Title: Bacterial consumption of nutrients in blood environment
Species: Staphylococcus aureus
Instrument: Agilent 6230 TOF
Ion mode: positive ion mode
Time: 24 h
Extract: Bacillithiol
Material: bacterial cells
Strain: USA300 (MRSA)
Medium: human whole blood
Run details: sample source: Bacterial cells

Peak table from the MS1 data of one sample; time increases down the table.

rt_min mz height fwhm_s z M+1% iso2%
16.49 205.049 1.4e4 6 - - -
16.49 212.096 7.9e3 19 - - -
16.52 121.554 8.6e3 38 - - -
16.52 236.105 8.2e3 4 - - -
16.56 270.108 1.2e4 39 - - -
16.56 216.079 9.4e3 11 - - -
16.56 276.085 9.1e3 54 - - -
16.57 285.099 1.2e4 19 - - -
16.57 362.978 9.4e3 10 - - -
16.57 185.595 8.7e3 9 - - -
16.59 273.077 1.0e4 10 - - -
16.61 278.211 1.5e4 8 - - -
16.62 170.074 1.4e4 57 - - -
16.66 142.072 9.2e3 10 - - -
16.67 316.978 8.7e3 45 - - -
16.67 236.110 8.4e3 7 - - -
16.71 173.031 2.7e4 7 - - -
16.71 295.123 8.3e3 8 - - -
16.72 145.009 8.0e3 7 - - -
16.74 322.191 1.4e4 9 - - -
16.76 216.082 1.0e4 13 - - -
16.77 362.977 9.6e3 7 - - -
16.79 251.109 1.2e4 37 - - -
16.81 285.105 1.4e4 9 - - -
16.82 178.117 9.0e3 12 - - -
16.82 319.136 8.7e3 32 - - -
16.84 232.106 1.3e4 9 - - -
16.84 224.100 8.4e3 11 - - -
16.86 173.031 2.5e4 8 - - -
16.86 322.185 1.5e4 52 - - -
16.86 270.111 1.3e4 50 - - -
16.87 127.069 3.5e4 123 - - -
16.87 151.127 8.3e3 141 - - -
16.89 233.070 2.1e4 5 - - -
16.89 188.059 1.7e4 51 - - -
16.89 192.066 1.4e4 19 - - -
16.89 276.994 1.1e4 54 - - -
16.89 212.094 9.3e3 13 - - -
16.91 198.110 2.1e4 47 - - -
16.91 185.595 1.0e4 17 - - -
16.92 224.105 8.8e3 12 - - -
16.94 291.096 1.3e4 171 - - -
16.94 154.071 8.5e3 15 - - -
16.96 173.070 4.4e4 62 - - -
16.96 132.079 3.1e4 65 - - -
16.97 134.084 2.3e4 248 - - -
16.97 352.959 1.2e4 67 - - -
16.97 189.059 1.1e4 27 - - -
16.99 276.991 1.1e4 9 - - -
16.99 319.138 8.9e3 10 - - -
17.02 307.109 1.7e4 155 - - -
17.02 235.093 1.5e4 12 - - -
17.02 362.984 9.6e3 96 - - -
17.02 309.131 8.1e3 21 - - -
17.04 305.112 1.5e4 115 - - -
17.04 145.006 9.0e3 27 - - -
17.06 249.092 1.4e4 24 - - -
17.06 172.088 1.2e4 31 - - -
17.06 191.060 1.1e4 19 - - -
17.06 147.006 9.8e3 10 - - -
17.06 362.003 8.9e3 49 - - -
17.06 150.572 8.0e3 42 - - -
17.06 299.087 7.9e3 14 - - -
17.07 182.090 2.1e4 25 - - -
17.07 337.055 1.7e4 75 - - -
17.07 232.105 1.6e4 10 - - -
17.07 288.112 1.4e4 229 - - -
17.07 313.154 8.5e3 20 - - -
17.09 142.068 1.4e4 113 - - -
17.11 127.038 5.4e4 53 - - -
17.11 185.596 1.1e4 9 - - -
17.11 204.125 1.1e4 388 - - -
17.11 108.106 9.4e3 93 - - -
17.12 200.028 1.9e4 10 - - -
17.12 313.994 1.7e4 241 - - -
17.12 235.084 1.4e4 9 - - -
17.12 113.047 1.1e4 119 - - -
17.12 293.038 8.8e3 10 - - -
17.14 229.116 2.6e4 325 - - -
17.14 196.089 1.4e4 11 - - -
17.14 147.003 1.2e4 27 - - -
17.14 172.086 1.1e4 35 - - -
17.14 302.129 9.6e3 243 - - -
17.16 269.115 4.3e4 16 - - -
17.16 262.098 1.7e4 9 - - -
17.16 276.994 1.2e4 16 - - -
17.16 224.102 9.0e3 16 - - -
17.17 218.149 8.3e3 19 - - -
17.17 333.023 8.0e3 63 - - -
17.19 262.096 1.6e4 46 - - -
17.19 352.957 1.2e4 182 - - -
17.19 362.980 1.1e4 11 - - -
17.19 319.140 9.2e3 6 - - -
17.21 241.095 4.4e4 53 - - -
17.21 199.017 4.2e4 144 - - -
17.21 185.599 1.3e4 8 - - -
17.21 236.109 1.1e4 20 - - -
17.21 104.059 1.0e4 60 - - -
17.21 204.545 9.6e3 405 - - -
17.21 345.015 9.4e3 219 - - -
17.21 322.244 7.9e3 41 - - -
17.22 278.213 1.8e4 49 - - -
17.22 272.094 1.4e4 27 - - -
17.22 216.077 1.1e4 14 - - -
17.22 399.247 8.0e3 53 - - -
17.24 302.971 1.7e4 299 - - -
17.24 175.029 1.7e4 53 - - -
17.24 191.067 1.4e4 11 - - -
17.24 315.028 1.4e4 317 - - -
17.24 321.030 1.2e4 101 - - -
17.24 240.117 8.3e3 19 - - -
17.26 285.104 1.8e4 29 - - -
17.27 277.099 1.3e4 86 - - -
17.27 313.161 7.8e3 33 - - -
17.29 248.084 1.9e4 47 - - -
17.29 252.988 1.7e4 61 - - -
17.29 279.092 1.6e4 119 - - -
17.29 145.005 1.0e4 52 - - -
17.31 246.121 1.6e4 101 - - -
17.31 319.137 9.7e3 32 - - -
17.32 182.091 1.9e4 23 - - -
17.32 172.031 1.8e4 344 - - -
17.32 205.052 1.7e4 74 - - -
17.32 251.111 1.7e4 27 - - -
17.32 273.078 1.4e4 32 - - -
17.32 327.076 1.1e4 94 - - -
17.34 283.107 2.6e4 299 - - -
17.34 196.091 1.6e4 127 - - -
17.34 394.992 1.1e4 259 - - -
17.34 412.964 8.3e3 5 - - -
17.36 246.062 3.0e4 108 - - -
17.36 159.012 2.7e4 61 - - -
17.37 127.033 5.5e4 11 - - -
17.37 233.070 2.3e4 36 - - -
17.37 198.108 2.2e4 30 - - -
17.37 189.059 1.2e4 17 - - -
17.37 276.993 1.1e4 46 - - -
17.37 319.135 1.0e4 13 - - -
17.37 276.090 1.0e4 15 - - -
17.37 309.132 1.0e4 20 - - -
17.37 325.036 9.0e3 90 - - -
17.39 203.062 2.7e4 241 - - -
17.39 229.054 2.4e4 280 - - -
17.41 127.069 3.6e4 11 - - -
17.41 272.967 1.4e4 260 - - -
17.41 254.102 8.7e3 12 - - -
17.41 121.554 7.9e3 85 - - -
17.41 54.991 7.9e3 332 - - -
17.42 228.096 3.6e4 113 - - -
17.44 185.597 1.2e4 70 - - -
17.46 263.089 2.5e4 282 - - -
17.46 293.113 2.3e4 16 - - -
17.46 224.104 8.6e3 10 - - -
17.47 219.057 1.1e4 120 - - -
17.47 280.178 1.1e4 11 - - -
17.47 212.101 1.0e4 33 - - -
17.47 104.060 9.8e3 20 - - -
17.49 170.070 1.5e4 12 - - -
17.49 270.114 1.4e4 102 - - -
17.51 195.098 4.6e4 95 - - -
17.51 200.025 2.0e4 8 - - -
17.51 171.081 1.7e4 9 - - -
17.51 252.125 1.3e4 67 - - -
17.51 389.037 8.8e3 119 - - -
17.51 199.127 8.0e3 11 - - -
17.52 179.541 1.4e4 159 - - -
17.52 153.074 1.1e4 386 - - -
17.52 150.571 8.4e3 58 - - -
17.52 412.968 7.9e3 14 - - -
17.54 178.115 9.4e3 13 - - -
17.56 262.097 1.6e4 124 - - -
17.56 272.096 1.4e4 39 - - -
17.56 281.113 9.2e3 12 - - -
17.57 241.092 4.3e4 68 - - -
17.59 246.064 2.9e4 78 - - -
17.59 235.095 1.7e4 10 - - -
17.59 192.066 1.3e4 6 - - -
17.59 234.099 8.0e3 14 - - -
17.61 232.103 1.7e4 70 - - -
17.64 76.036 2.3e4 325 - - -
17.64 191.068 1.9e4 47 - - -
17.64 171.085 1.9e4 20 - - -
17.64 254.107 9.4e3 7 - - -
17.67 293.107 2.2e4 129 - - -
17.67 285.106 1.7e4 24 - - -
17.67 92.066 1.6e4 16 - - -
17.67 322.185 1.5e4 5 - - -
17.67 254.104 9.0e3 11 - - -
17.69 192.070 1.4e4 17 - - -
17.69 172.087 1.2e4 34 - - -
17.71 170.071 1.4e4 16 - - -
17.71 219.136 7.8e3 19 - - -
17.72 233.074 1.9e4 24 - - -
17.74 132.079 2.8e4 12 - - -
17.74 251.116 2.3e4 30 - - -
17.76 189.060 1.1e4 27 - - -
17.81 182.091 2.0e4 12 - - -
17.81 205.053 1.7e4 27 - - -
17.81 175.032 1.3e4 10 - - -
17.82 293.117 2.0e4 9 - - -
